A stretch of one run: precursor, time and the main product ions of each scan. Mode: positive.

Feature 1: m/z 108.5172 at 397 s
77.9984 12
83.0004 10
86.0068 36
87.0039 100
90.9882 6
91.0050 8
96.0063 15
97.0104 7
98.0123 9
99.0154 7

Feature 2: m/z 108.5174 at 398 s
77.9985 100
81.0708 22
81.9986 49
82.9963 43
85.0061 41
87.0043 22
96.0103 53
96.9438 11
96.9994 24
98.9498 13
100.9151 8

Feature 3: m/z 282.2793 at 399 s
91.0522 26
95.0850 24
109.0651 21
114.0928 32
127.1108 24
128.1097 21
142.1218 27
213.8886 22
225.2307 21
239.1015 22
247.2489 29
265.2545 23
266.9958 35
282.2819 100

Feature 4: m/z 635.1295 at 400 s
97.0991 14
121.0996 14
139.0130 19
179.0064 16
181.0828 16
198.0888 15
223.0994 17
345.1792 16
355.1783 13
382.2292 20
401.0018 22
421.0052 17
436.2474 17
635.1255 100

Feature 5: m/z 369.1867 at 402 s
78.0413 53
123.0396 95
125.0866 55
139.0750 49
163.0760 77
174.9991 43
179.0638 46
227.0946 50
237.0766 59
279.1166 59
285.0095 100
355.0758 75
367.1622 56
369.1824 82

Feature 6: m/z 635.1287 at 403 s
95.0482 8
121.0659 7
157.0819 7
170.0516 6
181.0862 8
230.1358 7
255.1175 11
344.2009 7
412.6519 7
422.0112 7
507.2437 7
633.3551 7
633.4646 9
635.1270 100

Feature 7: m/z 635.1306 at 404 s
106.0403 7
116.0785 7
123.0410 16
197.0797 21
234.1583 8
237.1158 8
255.1296 7
305.1760 8
314.1673 8
329.1624 13
345.1509 9
633.2977 13
633.3334 7
635.1316 100

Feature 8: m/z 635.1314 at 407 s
83.0499 8
97.0626 10
109.1025 12
138.0779 8
203.0960 8
235.1239 8
283.1126 8
307.1621 7
311.1452 12
327.1927 8
329.1498 9
385.1837 8
592.3023 8
635.1309 100

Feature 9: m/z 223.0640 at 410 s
137.9653 46
141.9338 22
153.9844 11
162.9650 13
164.9850 12
177.1285 11
182.9545 17
191.0014 40
192.0073 15
193.0021 12
207.0311 100
208.0300 16
209.0178 27
223.0675 59

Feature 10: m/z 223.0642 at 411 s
92.0574 10
116.9257 11
141.9359 24
155.9793 12
162.9723 10
164.9871 11
191.0032 31
198.9946 10
200.9786 24
207.0348 75
208.0252 12
209.0120 30
216.9853 10
223.0627 100

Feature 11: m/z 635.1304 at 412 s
111.0845 12
137.0618 12
153.0976 11
175.0065 14
238.9933 11
267.1233 14
287.0103 9
296.1128 10
345.1490 13
426.7672 10
431.0935 10
633.3340 16
633.4716 11
635.1237 100

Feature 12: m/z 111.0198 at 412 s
77.9981 30
78.9980 40
83.9974 21
87.0042 61
88.0039 100
89.0021 8
91.0080 10
93.0019 9
96.0085 21
97.0091 75
98.0064 28
100.0113 12
106.0131 11
109.0153 8

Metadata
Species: Eggerthella lenta
MS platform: maXis
Preparation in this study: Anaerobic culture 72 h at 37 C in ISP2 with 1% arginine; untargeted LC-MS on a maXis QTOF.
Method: maXis
Setting: anaerobic, 37 C
Time: 72 h
Medium: ISP2 with 1% arginine
Strain: 22C
Study: UCSF E lenta cultures of 30 isolates
